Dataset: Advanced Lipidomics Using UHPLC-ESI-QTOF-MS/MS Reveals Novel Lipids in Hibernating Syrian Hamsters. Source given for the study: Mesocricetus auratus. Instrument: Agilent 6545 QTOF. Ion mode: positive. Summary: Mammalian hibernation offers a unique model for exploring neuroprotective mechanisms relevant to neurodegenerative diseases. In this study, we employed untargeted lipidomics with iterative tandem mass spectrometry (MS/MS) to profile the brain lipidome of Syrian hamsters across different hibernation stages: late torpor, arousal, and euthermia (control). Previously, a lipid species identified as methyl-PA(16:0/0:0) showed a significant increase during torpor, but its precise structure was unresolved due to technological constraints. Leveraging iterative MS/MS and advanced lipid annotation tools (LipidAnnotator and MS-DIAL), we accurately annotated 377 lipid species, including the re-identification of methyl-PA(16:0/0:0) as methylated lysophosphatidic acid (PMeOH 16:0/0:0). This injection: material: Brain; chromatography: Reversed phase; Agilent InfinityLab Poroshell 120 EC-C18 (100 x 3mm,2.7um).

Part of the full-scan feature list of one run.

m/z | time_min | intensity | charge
622.376 | 2.30 | 6.4e2 | -
429.333 | 2.30 | 4.4e2 | -
580.361 | 2.31 | 1.8e3 | -
371.101 | 2.31 | 1.5e3 | 1
223.064 | 2.31 | 1.3e3 | -
567.340 | 2.31 | 1.2e3 | -
389.291 | 2.31 | 7.9e2 | -
704.413 | 2.31 | 7.4e2 | -
281.051 | 2.31 | 6.7e2 | -
397.300 | 2.31 | 4.4e2 | -
802.401 | 2.31 | 4.3e2 | -
447.344 | 2.32 | 1.0e3 | -
460.347 | 2.32 | 8.2e2 | -
611.367 | 2.33 | 8.5e2 | -
352.296 | 2.33 | 7.7e2 | -
718.428 | 2.33 | 7.7e2 | 1
553.315 | 2.33 | 7.0e2 | -
496.421 | 2.33 | 6.7e2 | 1
582.358 | 2.33 | 6.0e2 | -
503.384 | 2.33 | 4.4e2 | -
519.415 | 2.34 | 9.4e2 | 1
374.326 | 2.34 | 9.3e2 | -
441.323 | 2.34 | 5.9e2 | -
434.320 | 2.35 | 1.8e3 | -
668.377 | 2.35 | 1.1e3 | 1
164.128 | 2.35 | 5.3e2 | -
401.291 | 2.35 | 1.0e3 | -
414.321 | 2.35 | 9.6e2 | -
150.113 | 2.35 | 8.7e2 | -
636.394 | 2.35 | 7.3e2 | 1
540.329 | 2.35 | 6.1e2 | -
443.350 | 2.35 | 5.6e2 | -
455.299 | 2.36 | 1.1e3 | -
692.449 | 2.36 | 8.7e2 | 1
662.366 | 2.36 | 6.2e2 | -
437.303 | 2.37 | 1.8e3 | 1
286.233 | 2.37 | 4.4e2 | -
412.389 | 2.38 | 1.8e3 | -
678.398 | 2.38 | 1.1e3 | -
624.387 | 2.38 | 1.0e3 | -
694.430 | 2.38 | 5.5e2 | -
508.341 | 2.38 | 4.3e2 | -
417.286 | 2.39 | 1.8e3 | 1
692.412 | 2.39 | 9.3e2 | 1
589.311 | 2.39 | 4.9e2 | -
190.941 | 2.39 | 4.4e2 | -
475.339 | 2.40 | 1.9e3 | 1
447.248 | 2.40 | 1.4e3 | -
567.329 | 2.40 | 1.0e3 | 1
313.274 | 2.40 | 7.9e2 | -
564.329 | 2.40 | 6.8e2 | 1
455.339 | 2.40 | 6.3e2 | -
439.268 | 2.40 | 5.9e2 | -
459.379 | 2.40 | 5.9e2 | -
648.387 | 2.41 | 6.6e2 | -
676.382 | 2.41 | 5.9e2 | -
634.369 | 2.41 | 5.3e2 | -
600.326 | 2.41 | 4.6e2 | -
736.440 | 2.41 | 4.4e2 | -
720.441 | 2.41 | 4.4e2 | -
578.344 | 2.42 | 1.1e3 | 1
397.308 | 2.42 | 6.9e2 | -
706.462 | 2.42 | 4.3e2 | -
426.369 | 2.43 | 1.3e3 | -
339.289 | 2.43 | 1.2e3 | -
451.282 | 2.43 | 7.6e2 | -
433.271 | 2.43 | 6.2e2 | -
477.404 | 2.43 | 5.8e2 | -
924.014 | 2.43 | 5.5e2 | -
419.350 | 2.43 | 5.2e2 | -
698.423 | 2.44 | 1.1e3 | 1
403.361 | 2.44 | 9.0e2 | -
652.415 | 2.44 | 5.5e2 | -
712.438 | 2.45 | 1.2e3 | 1
636.351 | 2.45 | 1.0e3 | 1
622.372 | 2.45 | 6.9e2 | -
734.423 | 2.45 | 4.4e2 | -
411.321 | 2.46 | 1.2e3 | 1
732.444 | 2.46 | 6.4e2 | 1
674.402 | 2.46 | 5.5e2 | -
130.086 | 2.46 | 4.7e2 | -
701.415 | 2.46 | 4.4e2 | -
475.388 | 2.48 | 7.0e2 | -
176.139 | 2.48 | 5.2e2 | -
593.356 | 2.48 | 5.0e2 | -
198.185 | 2.48 | 4.6e2 | -
452.281 | 2.48 | 4.4e2 | -
651.403 | 2.48 | 4.2e2 | -
680.414 | 2.48 | 1.5e3 | 1
694.429 | 2.48 | 1.1e3 | 1
558.421 | 2.48 | 4.6e2 | -
607.371 | 2.49 | 1.0e3 | -
417.336 | 2.49 | 5.8e2 | -
654.399 | 2.49 | 4.3e2 | -
650.366 | 2.49 | 6.7e2 | -
469.381 | 2.52 | 5.5e2 | -
356.318 | 2.52 | 5.2e2 | -
639.399 | 2.52 | 1.4e3 | 1
476.274 | 2.52 | 1.2e3 | -
298.274 | 2.52 | 1.2e3 | -
568.360 | 2.52 | 8.5e2 | -
399.357 | 2.52 | 5.5e2 | -
517.396 | 2.52 | 5.0e2 | -
596.373 | 2.52 | 4.7e2 | -
300.289 | 2.53 | 1.6e3 | -
282.279 | 2.53 | 9.6e2 | -
498.255 | 2.53 | 4.7e2 | -
433.331 | 2.54 | 1.4e3 | -
454.359 | 2.54 | 1.3e3 | -
591.403 | 2.54 | 1.2e3 | 1
666.432 | 2.54 | 9.0e2 | -
396.310 | 2.54 | 7.9e2 | -
716.444 | 2.54 | 4.2e2 | -
491.383 | 2.54 | 1.6e3 | -
498.339 | 2.54 | 9.2e2 | -
378.311 | 2.54 | 6.3e2 | -
624.422 | 2.54 | 6.1e2 | -
533.349 | 2.54 | 5.9e2 | -
634.372 | 2.54 | 4.5e2 | -
451.282 | 2.55 | 1.3e3 | -
342.336 | 2.55 | 1.1e3 | -
473.264 | 2.55 | 8.4e2 | -
519.414 | 2.55 | 6.6e2 | -
638.407 | 2.55 | 6.4e2 | -
505.385 | 2.55 | 5.8e2 | -
504.441 | 2.55 | 4.6e2 | -
678.359 | 2.55 | 4.4e2 | -
151.096 | 2.55 | 4.3e2 | -
656.376 | 2.57 | 1.6e3 | 1
598.371 | 2.57 | 7.4e2 | -
648.386 | 2.57 | 5.2e2 | -
295.271 | 2.57 | 4.6e2 | -
479.370 | 2.58 | 1.0e3 | -
670.392 | 2.58 | 1.9e3 | 1
652.382 | 2.58 | 1.4e3 | 1
336.326 | 2.58 | 1.3e3 | -
664.418 | 2.58 | 1.2e3 | 1
388.317 | 2.58 | 6.7e2 | -
692.375 | 2.58 | 6.2e2 | -
700.417 | 2.59 | 1.1e3 | 1
684.455 | 2.59 | 6.4e2 | -
580.407 | 2.61 | 2.0e3 | 1
544.337 | 2.61 | 1.3e3 | 1
652.427 | 2.61 | 9.6e2 | -
682.358 | 2.61 | 8.5e2 | 1
609.392 | 2.61 | 8.3e2 | -
694.428 | 2.61 | 5.9e2 | -
560.308 | 2.61 | 5.3e2 | -
720.443 | 2.61 | 4.5e2 | -
520.304 | 2.62 | 1.5e3 | 1
600.324 | 2.62 | 1.4e3 | 1
534.296 | 2.62 | 9.9e2 | -
668.375 | 2.62 | 7.2e2 | 1
610.404 | 2.62 | 6.0e2 | -
578.355 | 2.62 | 1.5e3 | 1
682.439 | 2.62 | 1.0e3 | 1
490.349 | 2.62 | 9.8e2 | 1
633.387 | 2.62 | 8.4e2 | -
576.330 | 2.62 | 6.8e2 | -
720.479 | 2.62 | 5.3e2 | -
638.367 | 2.64 | 1.1e3 | -
646.369 | 2.64 | 9.9e2 | 1
533.430 | 2.64 | 7.1e2 | -
534.427 | 2.64 | 6.6e2 | -
483.407 | 2.64 | 5.9e2 | -
124.112 | 2.64 | 4.4e2 | -
714.433 | 2.66 | 1.5e3 | 1
716.447 | 2.66 | 7.4e2 | -
690.434 | 2.66 | 6.1e2 | -
503.371 | 2.66 | 6.1e2 | -
299.270 | 2.66 | 4.6e2 | -
552.330 | 2.67 | 1.6e3 | 1
680.449 | 2.67 | 9.7e2 | -
467.299 | 2.67 | 7.5e2 | -
427.305 | 2.67 | 6.8e2 | -
462.342 | 2.67 | 6.4e2 | -
297.253 | 2.67 | 1.4e3 | -
325.234 | 2.67 | 8.4e2 | -
534.318 | 2.67 | 6.0e2 | -
592.371 | 2.68 | 6.6e2 | -
316.321 | 2.68 | 6.4e2 | -
640.347 | 2.68 | 5.2e2 | -
671.536 | 2.68 | 4.6e2 | -
624.419 | 2.70 | 1.5e3 | -
524.272 | 2.70 | 1.5e3 | -
339.289 | 2.70 | 1.4e3 | -
606.377 | 2.70 | 1.2e3 | -
443.305 | 2.70 | 1.1e3 | 1
368.352 | 2.70 | 1.1e3 | -
403.320 | 2.70 | 1.1e3 | -
498.256 | 2.70 | 1.0e3 | -
403.233 | 2.70 | 9.6e2 | -
302.305 | 2.70 | 9.6e2 | -
623.408 | 2.70 | 9.5e2 | -
447.288 | 2.70 | 7.4e2 | -
538.361 | 2.70 | 6.6e2 | -
479.383 | 2.70 | 6.4e2 | -
437.350 | 2.70 | 6.2e2 | -
466.351 | 2.70 | 5.7e2 | -
465.296 | 2.70 | 5.1e2 | -
